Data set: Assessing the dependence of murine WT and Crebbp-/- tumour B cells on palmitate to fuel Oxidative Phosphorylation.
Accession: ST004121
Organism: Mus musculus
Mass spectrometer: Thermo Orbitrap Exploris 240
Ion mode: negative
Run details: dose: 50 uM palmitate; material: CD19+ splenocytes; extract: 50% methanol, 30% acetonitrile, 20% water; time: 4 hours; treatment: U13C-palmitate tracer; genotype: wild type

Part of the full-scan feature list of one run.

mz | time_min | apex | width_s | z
226.996 | 7.97 | 3.5e4 | 12 | -
216.024 | 7.97 | 3.3e4 | 5 | -
321.093 | 7.97 | 3.3e4 | 7 | -
122.968 | 7.98 | 5.8e4 | 17 | -
194.940 | 7.98 | 3.8e4 | 7 | -
118.918 | 7.98 | 3.4e4 | 8 | -
74.025 | 8.00 | 1.7e5 | 8 | -
162.960 | 8.00 | 4.2e4 | 9 | -
188.939 | 8.00 | 3.5e4 | 8 | -
195.051 | 8.01 | 2.3e5 | 45 | -
232.925 | 8.01 | 1.8e5 | 9 | -
355.098 | 8.01 | 1.5e5 | 11 | -
272.019 | 8.01 | 9.3e4 | 10 | -
174.955 | 8.01 | 8.9e4 | 9 | -
198.954 | 8.01 | 8.9e4 | 35 | -
276.932 | 8.01 | 7.9e4 | 16 | -
290.029 | 8.01 | 7.0e4 | 11 | -
312.011 | 8.01 | 6.5e4 | 9 | -
298.913 | 8.01 | 4.0e4 | 11 | -
173.957 | 8.03 | 1.4e5 | 10 | -
343.063 | 8.03 | 8.2e4 | 7 | -
368.038 | 8.03 | 7.0e4 | 11 | -
208.935 | 8.03 | 6.0e4 | 12 | -
444.199 | 8.03 | 4.6e4 | 54 | -
527.133 | 8.03 | 3.3e4 | 5 | -
321.130 | 8.04 | 1.1e5 | 7 | -
235.954 | 8.04 | 7.6e4 | 16 | -
750.235 | 8.04 | 6.4e4 | 12 | -
336.898 | 8.04 | 6.1e4 | 18 | -
258.921 | 8.04 | 5.6e4 | 31 | -
411.090 | 8.04 | 4.3e4 | 8 | -
203.056 | 8.04 | 4.2e4 | 123 | -
228.932 | 8.04 | 3.3e4 | 6 | -
561.128 | 8.06 | 7.0e4 | 7 | -
80.012 | 8.06 | 4.7e4 | 39 | -
239.017 | 8.06 | 3.9e4 | 42 | -
193.014 | 8.06 | 3.9e4 | 76 | -
313.931 | 8.06 | 3.8e4 | 10 | -
186.077 | 8.06 | 3.3e4 | 21 | -
172.000 | 8.06 | 3.3e4 | 103 | -
539.146 | 8.07 | 2.9e5 | 10 | 1
350.040 | 8.07 | 2.0e5 | 7 | -
324.094 | 8.07 | 8.9e4 | 11 | -
344.032 | 8.07 | 5.4e4 | 7 | -
344.024 | 8.07 | 5.1e4 | 7 | -
372.022 | 8.07 | 4.7e4 | 6 | -
350.028 | 8.07 | 4.6e4 | 5 | -
406.902 | 8.07 | 4.5e4 | 36 | -
488.027 | 8.07 | 3.8e4 | 7 | -
517.164 | 8.09 | 4.3e5 | 10 | 1
311.093 | 8.09 | 2.4e5 | 8 | -
309.087 | 8.09 | 2.0e5 | 9 | -
613.160 | 8.09 | 1.9e5 | 7 | 1
635.143 | 8.09 | 1.7e5 | 7 | 1
272.089 | 8.09 | 1.0e5 | 8 | -
846.231 | 8.09 | 5.9e4 | 6 | -
76.520 | 8.09 | 4.9e4 | 10 | -
410.050 | 8.09 | 4.2e4 | 6 | -
167.054 | 8.09 | 4.1e4 | 14 | -
201.040 | 8.09 | 4.0e4 | 137 | -
288.066 | 8.09 | 3.8e4 | 7 | -
312.972 | 8.09 | 3.8e4 | 11 | -
675.122 | 8.09 | 3.3e4 | 6 | -
116.929 | 8.11 | 5.9e5 | 4 | -
98.025 | 8.11 | 5.7e5 | 99 | -
321.087 | 8.11 | 2.0e5 | 14 | -
310.090 | 8.11 | 1.5e5 | 10 | -
307.075 | 8.11 | 1.5e5 | 7 | -
152.535 | 8.11 | 8.5e4 | 11 | -
653.140 | 8.11 | 6.7e4 | 10 | -
557.144 | 8.11 | 6.4e4 | 25 | -
824.249 | 8.11 | 5.0e4 | 8 | -
83.025 | 8.11 | 3.5e4 | 24 | -
357.071 | 8.11 | 3.3e4 | 6 | -
304.061 | 8.12 | 1.5e5 | 14 | -
99.045 | 8.12 | 1.3e5 | 14 | -
306.066 | 8.12 | 8.3e4 | 9 | -
657.126 | 8.12 | 5.6e4 | 6 | -
446.091 | 8.12 | 4.9e4 | 10 | -
662.102 | 8.14 | 2.8e5 | 13 | 1
165.059 | 8.14 | 1.3e5 | 16 | -
167.066 | 8.14 | 7.6e4 | 96 | -
728.252 | 8.14 | 7.3e4 | 12 | -
478.122 | 8.14 | 3.6e4 | 7 | -
259.082 | 8.14 | 3.3e4 | 22 | -
74.025 | 8.15 | 3.6e5 | 6 | -
497.093 | 8.15 | 1.1e5 | 11 | -
475.112 | 8.15 | 9.3e4 | 11 | -
477.118 | 8.15 | 5.4e4 | 12 | -
216.088 | 8.15 | 3.5e4 | 55 | -
708.182 | 8.15 | 3.4e4 | 11 | -
173.046 | 8.17 | 1.7e5 | 139 | -
305.045 | 8.17 | 1.3e5 | 12 | -
347.059 | 8.17 | 1.0e5 | 19 | -
146.042 | 8.17 | 6.8e4 | 7 | -
540.054 | 8.17 | 5.2e4 | 12 | -
499.100 | 8.17 | 4.6e4 | 10 | -
382.550 | 8.17 | 3.2e4 | 6 | -
192.911 | 8.18 | 2.4e5 | 7 | -
273.883 | 8.18 | 2.1e5 | 8 | -
249.985 | 8.18 | 1.4e5 | 6 | -
338.066 | 8.18 | 1.4e5 | 11 | -
397.988 | 8.18 | 9.4e4 | 14 | -
189.040 | 8.18 | 7.8e4 | 45 | -
186.041 | 8.18 | 4.7e4 | 21 | -
399.995 | 8.18 | 4.2e4 | 14 | -
475.099 | 8.18 | 3.9e4 | 8 | -
104.035 | 8.20 | 2.6e5 | 15 | -
136.991 | 8.20 | 1.1e5 | 20 | -
146.049 | 8.20 | 9.2e4 | 9 | -
461.160 | 8.20 | 6.1e4 | 38 | -
590.203 | 8.20 | 5.2e4 | 15 | -
331.055 | 8.20 | 4.9e4 | 7 | -
311.114 | 8.20 | 4.0e4 | 22 | -
498.096 | 8.20 | 3.8e4 | 7 | -
121.041 | 8.20 | 3.6e4 | 185 | -
74.025 | 8.21 | 5.5e5 | 5 | -
359.140 | 8.21 | 4.5e5 | 11 | -
139.007 | 8.21 | 3.9e5 | 22 | -
528.175 | 8.21 | 1.7e5 | 8 | -
526.169 | 8.21 | 1.7e5 | 9 | 1
103.059 | 8.21 | 1.6e5 | 7 | -
568.222 | 8.21 | 1.2e5 | 12 | 1
340.073 | 8.21 | 1.2e5 | 9 | -
104.063 | 8.21 | 8.8e4 | 11 | -
550.158 | 8.21 | 7.5e4 | 11 | -
295.106 | 8.21 | 6.9e4 | 7 | -
548.151 | 8.21 | 6.8e4 | 10 | -
342.079 | 8.21 | 6.6e4 | 8 | -
132.049 | 8.21 | 6.5e4 | 8 | -
188.963 | 8.21 | 5.9e4 | 6 | -
333.062 | 8.21 | 4.8e4 | 7 | -
515.091 | 8.21 | 4.7e4 | 9 | -
296.109 | 8.21 | 4.5e4 | 6 | -
396.166 | 8.21 | 4.2e4 | 20 | -
571.232 | 8.21 | 4.1e4 | 13 | -
476.115 | 8.21 | 4.1e4 | 9 | -
297.112 | 8.21 | 3.9e4 | 7 | -
809.155 | 8.21 | 3.6e4 | 7 | -
318.091 | 8.23 | 5.7e5 | 7 | -
128.035 | 8.23 | 5.4e5 | 11 | 1
319.094 | 8.23 | 4.8e5 | 8 | -
102.056 | 8.23 | 4.5e5 | 14 | -
316.084 | 8.23 | 3.7e5 | 9 | -
320.098 | 8.23 | 3.2e5 | 8 | -
110.985 | 8.23 | 2.3e5 | 9 | -
360.144 | 8.23 | 2.3e5 | 11 | -
321.101 | 8.23 | 1.9e5 | 7 | -
337.063 | 8.23 | 1.8e5 | 8 | -
361.147 | 8.23 | 1.7e5 | 9 | -
130.042 | 8.23 | 1.7e5 | 8 | -
341.076 | 8.23 | 1.1e5 | 8 | -
315.069 | 8.23 | 1.1e5 | 8 | -
322.105 | 8.23 | 9.8e4 | 9 | -
322.073 | 8.23 | 9.4e4 | 8 | -
322.018 | 8.23 | 8.2e4 | 16 | -
293.099 | 8.23 | 7.8e4 | 7 | -
531.185 | 8.23 | 7.7e4 | 9 | -
331.046 | 8.23 | 6.9e4 | 8 | -
425.136 | 8.23 | 6.9e4 | 7 | -
166.023 | 8.23 | 6.9e4 | 67 | -
333.053 | 8.23 | 6.7e4 | 8 | -
280.020 | 8.23 | 6.5e4 | 7 | -
105.066 | 8.23 | 6.1e4 | 8 | -
532.189 | 8.23 | 5.5e4 | 8 | -
549.154 | 8.23 | 5.0e4 | 8 | -
327.997 | 8.23 | 4.8e4 | 8 | -
133.052 | 8.23 | 4.6e4 | 9 | -
326.125 | 8.23 | 4.5e4 | 43 | -
491.108 | 8.23 | 4.1e4 | 6 | -
313.004 | 8.23 | 3.8e4 | 52 | -
553.168 | 8.23 | 3.6e4 | 8 | -
334.065 | 8.23 | 3.4e4 | 6 | -
335.060 | 8.23 | 3.2e4 | 6 | -
214.049 | 8.24 | 6.0e5 | 7 | 1
339.069 | 8.24 | 1.9e5 | 9 | -
261.073 | 8.24 | 1.6e5 | 6 | -
529.179 | 8.24 | 1.4e5 | 8 | -
530.182 | 8.24 | 1.2e5 | 9 | -
317.075 | 8.24 | 1.1e5 | 6 | -
362.151 | 8.24 | 7.8e4 | 9 | -
383.084 | 8.24 | 6.4e4 | 6 | -
570.228 | 8.24 | 6.2e4 | 13 | -
172.993 | 8.24 | 5.8e4 | 26 | -
316.072 | 8.24 | 5.4e4 | 6 | -
551.161 | 8.24 | 5.2e4 | 10 | -
250.020 | 8.24 | 5.0e4 | 10 | -
321.015 | 8.24 | 4.5e4 | 16 | -
266.005 | 8.24 | 4.3e4 | 11 | -
323.108 | 8.24 | 4.3e4 | 5 | -
243.062 | 8.24 | 4.2e4 | 6 | -
343.083 | 8.24 | 4.1e4 | 8 | -
390.981 | 8.24 | 3.9e4 | 17 | -
266.940 | 8.24 | 3.4e4 | 5 | -
204.051 | 8.26 | 4.3e4 | 8 | -
337.050 | 8.26 | 4.3e4 | 11 | -
552.164 | 8.26 | 4.1e4 | 11 | -
361.052 | 8.26 | 3.6e4 | 10 | -
168.028 | 8.27 | 4.8e5 | 15 | -
116.929 | 8.27 | 3.0e5 | 4 | -
191.056 | 8.27 | 9.3e4 | 32 | -
172.041 | 8.27 | 8.5e4 | 13 | -
307.115 | 8.27 | 7.9e4 | 8 | -
186.026 | 8.27 | 6.0e4 | 14 | -
286.010 | 8.27 | 4.4e4 | 38 | -
301.023 | 8.27 | 3.5e4 | 363 | -
339.057 | 8.27 | 3.3e4 | 10 | -
170.035 | 8.29 | 2.3e5 | 15 | -
320.011 | 8.29 | 1.8e5 | 17 | -
171.038 | 8.29 | 1.1e5 | 15 | -
202.003 | 8.29 | 5.0e4 | 13 | -
323.022 | 8.29 | 4.5e4 | 14 | -
324.025 | 8.29 | 4.2e4 | 14 | -
382.126 | 8.29 | 4.2e4 | 14 | -
379.116 | 8.31 | 1.5e5 | 17 | 1
169.031 | 8.31 | 1.1e5 | 15 | -
329.124 | 8.31 | 1.0e5 | 29 | -
381.122 | 8.31 | 8.5e4 | 8 | -
208.020 | 8.31 | 7.2e4 | 17 | -
357.071 | 8.31 | 7.2e4 | 5 | -
210.027 | 8.31 | 4.4e4 | 16 | -
154.947 | 8.32 | 7.5e4 | 7 | -
276.932 | 8.32 | 5.0e4 | 7 | -
172.958 | 8.34 | 3.6e5 | 7 | -
267.072 | 8.34 | 1.1e5 | 10 | -
377.142 | 8.34 | 1.0e5 | 8 | -
250.037 | 8.34 | 6.5e4 | 7 | -
329.112 | 8.34 | 6.4e4 | 7 | -
173.958 | 8.34 | 4.7e4 | 7 | -
355.098 | 8.34 | 4.0e4 | 7 | -
232.925 | 8.34 | 3.8e4 | 7 | -
540.200 | 8.34 | 3.6e4 | 6 | -
206.047 | 8.35 | 1.9e5 | 8 | -
351.094 | 8.35 | 1.0e5 | 5 | 1
122.968 | 8.35 | 4.2e4 | 7 | -
258.921 | 8.35 | 3.7e4 | 8 | -
272.019 | 8.35 | 3.4e4 | 5 | -
562.181 | 8.35 | 3.3e4 | 4 | -
331.119 | 8.35 | 3.3e4 | 6 | -
604.234 | 8.35 | 3.2e4 | 4 | -
349.120 | 8.37 | 2.3e5 | 7 | -
180.952 | 8.37 | 5.2e4 | 6 | -
168.043 | 8.37 | 4.4e4 | 7 | -
268.071 | 8.37 | 4.2e4 | 7 | -
576.213 | 8.37 | 4.0e4 | 4 | -
353.100 | 8.37 | 3.4e4 | 5 | -
415.128 | 8.37 | 3.3e4 | 5 | -
136.044 | 8.38 | 5.7e5 | 3 | -
78.959 | 8.38 | 2.6e5 | 8 | -
280.036 | 8.38 | 7.2e4 | 6 | -
134.033 | 8.38 | 4.6e4 | 7 | -
152.012 | 8.38 | 4.4e4 | 5 | -
427.125 | 8.38 | 4.3e4 | 6 | -
305.079 | 8.38 | 4.0e4 | 5 | -
337.078 | 8.40 | 1.3e5 | 6 | -
301.065 | 8.40 | 6.5e4 | 7 | -
303.072 | 8.40 | 6.5e4 | 6 | -
122.985 | 8.40 | 6.2e4 | 8 | -
339.085 | 8.40 | 5.9e4 | 5 | -
489.143 | 8.40 | 4.6e4 | 9 | -
304.075 | 8.40 | 4.5e4 | 5 | -
548.166 | 8.40 | 3.4e4 | 4 | -
302.069 | 8.40 | 3.4e4 | 5 | -
74.025 | 8.41 | 2.3e5 | 22 | -
340.088 | 8.41 | 4.6e4 | 5 | -
95.962 | 8.41 | 3.3e4 | 7 | -
103.999 | 8.43 | 2.8e5 | 232 | -
317.103 | 8.43 | 1.0e5 | 8 | -
160.062 | 8.43 | 4.2e4 | 23 | -
473.126 | 8.43 | 4.2e4 | 6 | -
449.137 | 8.43 | 3.6e4 | 6 | -
528.191 | 8.43 | 3.6e4 | 6 | -
118.014 | 8.43 | 3.5e4 | 9 | -
115.023 | 8.43 | 3.2e4 | 6 | -
315.096 | 8.45 | 2.2e5 | 7 | 1
318.106 | 8.45 | 7.7e4 | 8 | -
526.184 | 8.45 | 6.5e4 | 8 | 1
450.140 | 8.45 | 5.4e4 | 6 | -
448.134 | 8.45 | 5.3e4 | 6 | -
684.214 | 8.45 | 4.6e4 | 8 | -
452.147 | 8.45 | 4.3e4 | 4 | -
683.211 | 8.45 | 4.1e4 | 6 | -
685.217 | 8.45 | 3.4e4 | 5 | -
89.044 | 8.46 | 2.1e5 | 10 | -
500.144 | 8.46 | 1.1e5 | 9 | -
91.050 | 8.46 | 9.0e4 | 11 | -
451.144 | 8.46 | 5.9e4 | 6 | -
448.089 | 8.46 | 5.6e4 | 8 | -
156.030 | 8.46 | 5.4e4 | 13 | -
472.122 | 8.46 | 4.4e4 | 6 | -
470.116 | 8.46 | 4.2e4 | 6 | -
306.034 | 8.46 | 4.1e4 | 8 | -
88.040 | 8.48 | 6.2e5 | 11 | -
291.063 | 8.48 | 5.4e5 | 8 | -
115.004 | 8.48 | 4.5e5 | 132 | 1
292.067 | 8.48 | 3.2e5 | 8 | -
346.128 | 8.48 | 2.6e5 | 10 | 1
293.070 | 8.48 | 2.0e5 | 8 | 1
444.076 | 8.48 | 1.3e5 | 6 | -
287.037 | 8.48 | 1.2e5 | 6 | 1
501.147 | 8.48 | 8.8e4 | 8 | -
447.086 | 8.48 | 8.3e4 | 7 | -
443.073 | 8.48 | 6.6e4 | 6 | -
442.069 | 8.48 | 6.1e4 | 7 | -
303.024 | 8.48 | 6.0e4 | 7 | -
312.042 | 8.48 | 5.7e4 | 11 | -
310.035 | 8.48 | 5.0e4 | 12 | -
681.204 | 8.48 | 4.8e4 | 6 | -
268.078 | 8.48 | 3.9e4 | 5 | -
265.068 | 8.48 | 3.7e4 | 6 | -
116.026 | 8.48 | 3.5e4 | 6 | -
440.066 | 8.48 | 3.5e4 | 5 | -
311.026 | 8.48 | 3.3e4 | 6 | -
251.989 | 8.48 | 3.2e4 | 11 | -
126.031 | 8.48 | 3.2e4 | 83 | -
288.053 | 8.49 | 6.0e5 | 8 | -
345.125 | 8.49 | 4.0e5 | 11 | -
344.121 | 8.49 | 3.1e5 | 9 | -
90.047 | 8.49 | 2.0e5 | 10 | -
446.082 | 8.49 | 1.2e5 | 6 | -
445.079 | 8.49 | 1.1e5 | 8 | -
498.137 | 8.49 | 1.1e5 | 9 | -
502.151 | 8.49 | 8.0e4 | 8 | -
439.062 | 8.49 | 5.4e4 | 6 | -
523.129 | 8.49 | 5.2e4 | 13 | -
236.004 | 8.49 | 5.1e4 | 9 | -
187.988 | 8.49 | 5.0e4 | 17 | -
555.209 | 8.49 | 4.8e4 | 12 | -
556.213 | 8.49 | 4.7e4 | 14 | -
305.030 | 8.49 | 4.6e4 | 7 | -
503.154 | 8.49 | 4.4e4 | 7 | -
438.059 | 8.49 | 4.2e4 | 6 | -
449.092 | 8.49 | 3.6e4 | 6 | -
461.096 | 8.49 | 3.6e4 | 8 | -
524.133 | 8.49 | 3.4e4 | 10 | -
499.141 | 8.51 | 7.9e4 | 8 | -
522.126 | 8.51 | 5.1e4 | 12 | -
143.976 | 8.52 | 3.3e5 | 6 | -
233.962 | 8.52 | 3.0e5 | 3 | -
100.934 | 8.52 | 2.7e5 | 6 | -
192.911 | 8.52 | 2.5e5 | 6 | -
117.929 | 8.52 | 2.0e5 | 5 | -
311.038 | 8.52 | 6.9e4 | 12 | -
309.031 | 8.52 | 6.9e4 | 11 | -
520.119 | 8.52 | 4.8e4 | 10 | -
557.216 | 8.52 | 3.4e4 | 8 | -
331.014 | 8.52 | 3.2e4 | 10 | -
554.206 | 8.54 | 8.5e4 | 14 | -
132.034 | 8.54 | 8.4e4 | 6 | -
383.973 | 8.54 | 6.5e4 | 14 | -
313.045 | 8.54 | 4.8e4 | 10 | -
521.123 | 8.54 | 3.4e4 | 10 | -
118.993 | 8.54 | 3.2e4 | 69 | -
334.126 | 8.55 | 2.2e5 | 8 | 1
156.019 | 8.55 | 1.2e5 | 15 | -
157.022 | 8.55 | 8.7e4 | 16 | -
172.010 | 8.55 | 5.8e4 | 15 | -
159.030 | 8.55 | 4.8e4 | 158 | -
576.188 | 8.55 | 3.9e4 | 14 | -
158.026 | 8.55 | 3.5e4 | 13 | -
154.012 | 8.57 | 2.1e5 | 17 | -
305.995 | 8.57 | 1.2e5 | 18 | -
155.016 | 8.57 | 6.6e4 | 17 | -
196.011 | 8.57 | 5.2e4 | 11 | -
195.008 | 8.57 | 3.5e4 | 15 | -
365.100 | 8.58 | 1.5e5 | 12 | 1
194.005 | 8.58 | 1.1e5 | 11 | -
367.107 | 8.58 | 6.6e4 | 12 | -
368.110 | 8.58 | 5.3e4 | 8 | -
343.056 | 8.58 | 4.8e4 | 11 | -
308.002 | 8.60 | 4.4e4 | 19 | -
259.976 | 8.60 | 4.0e4 | 12 | -
245.103 | 8.60 | 3.6e4 | 38 | -
167.054 | 8.62 | 4.4e4 | 17 | -
306.999 | 8.63 | 3.5e4 | 13 | -
78.919 | 8.65 | 3.3e4 | 38 | -
195.906 | 8.66 | 3.6e5 | 4 | -
272.883 | 8.66 | 3.5e5 | 4 | -
165.058 | 8.66 | 1.0e5 | 7 | -
166.057 | 8.66 | 6.6e4 | 6 | -
352.997 | 8.66 | 4.2e4 | 6 | -
210.932 | 8.66 | 3.8e4 | 24 | -
307.166 | 8.66 | 3.4e4 | 42 | -
126.905 | 8.68 | 9.9e4 | 154 | -
288.058 | 8.68 | 4.8e4 | 24 | -
164.035 | 8.68 | 3.8e4 | 38 | -
336.898 | 8.69 | 9.8e4 | 24 | 1
313.931 | 8.69 | 7.4e4 | 24 | -
171.006 | 8.69 | 7.2e4 | 9 | -
487.100 | 8.69 | 4.4e4 | 6 | -
167.053 | 8.69 | 3.8e4 | 6 | -
124.007 | 8.69 | 3.4e4 | 23 | -
328.925 | 8.71 | 5.5e4 | 27 | -
411.089 | 8.71 | 5.5e4 | 24 | -
470.009 | 8.71 | 4.1e4 | 25 | -
181.072 | 8.71 | 4.1e4 | 36 | -
358.880 | 8.71 | 3.4e4 | 23 | -
96.977 | 8.72 | 1.6e5 | 38 | -
235.954 | 8.72 | 1.3e5 | 28 | -
276.932 | 8.72 | 9.5e4 | 26 | -
